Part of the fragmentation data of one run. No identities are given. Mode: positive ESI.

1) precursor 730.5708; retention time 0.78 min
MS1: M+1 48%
184.0795 100 | 274.2866 3 | 730.5728 58

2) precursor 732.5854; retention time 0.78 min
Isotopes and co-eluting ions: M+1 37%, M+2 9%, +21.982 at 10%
184.0814 100 | 730.5728 5 | 732.5874 67

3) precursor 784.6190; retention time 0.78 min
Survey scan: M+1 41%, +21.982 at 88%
184.0795 93 | 782.6004 17 | 784.6186 100

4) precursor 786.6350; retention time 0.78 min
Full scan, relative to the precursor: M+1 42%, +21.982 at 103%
184.0795 91 | 784.6147 9 | 786.6354 100

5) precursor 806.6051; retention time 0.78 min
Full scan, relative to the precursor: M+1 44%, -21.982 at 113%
184.0795 100 | 786.6354 32 | 806.6028 97

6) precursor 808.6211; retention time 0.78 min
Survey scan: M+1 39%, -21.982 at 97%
184.0795 77 | 806.6028 8 | 808.6198 100

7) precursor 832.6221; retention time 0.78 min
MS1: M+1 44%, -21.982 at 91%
184.0795 70 | 808.6198 72 | 832.6215 100

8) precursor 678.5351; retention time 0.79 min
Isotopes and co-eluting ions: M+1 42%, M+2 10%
184.0794 100 | 256.2746 3 | 274.2841 14 | 678.5353 30

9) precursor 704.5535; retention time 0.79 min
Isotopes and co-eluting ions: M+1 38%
184.0794 100 | 704.5522 44

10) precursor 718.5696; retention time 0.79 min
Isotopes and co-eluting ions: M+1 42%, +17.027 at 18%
184.0794 100 | 704.5484 21 | 718.5689 42

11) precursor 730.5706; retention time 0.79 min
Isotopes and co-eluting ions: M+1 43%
184.0794 100 | 730.5684 55

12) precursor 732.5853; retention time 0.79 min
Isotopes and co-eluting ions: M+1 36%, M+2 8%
86.0988 2 | 184.0813 100 | 730.5684 7 | 732.5830 91

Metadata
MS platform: ABI Sciex 6600 TripleTOF
Preparation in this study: Cells extracted with acetonitrile:methanol:water 2:2:1 with labeled internal standards, homogenized, sonicated, dried, reconstituted in 50% acetonitrile; HILIC (BEH Amide) UPLC with TripleTOF 6600 IDA, positive mode.
Study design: Untargeted metabolomics of MCF-7 breast cancer cells comparing control cells with YEATS4 knockdown cells. The study tests how this histone crotonylation reader affects fatty acid metabolism. Pooled QC samples were also run.
Sample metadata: run type: pooled QC; sample source: MCF-7 cell; material: Breast cancer cells; chromatography: Reversed phase; ACQUITY UPLC BEH Amide (100 x 2.1mm,1.7um)
Study: Untargeted metabolomic profile in control and YEATS4 knockdown MCF-7 cells
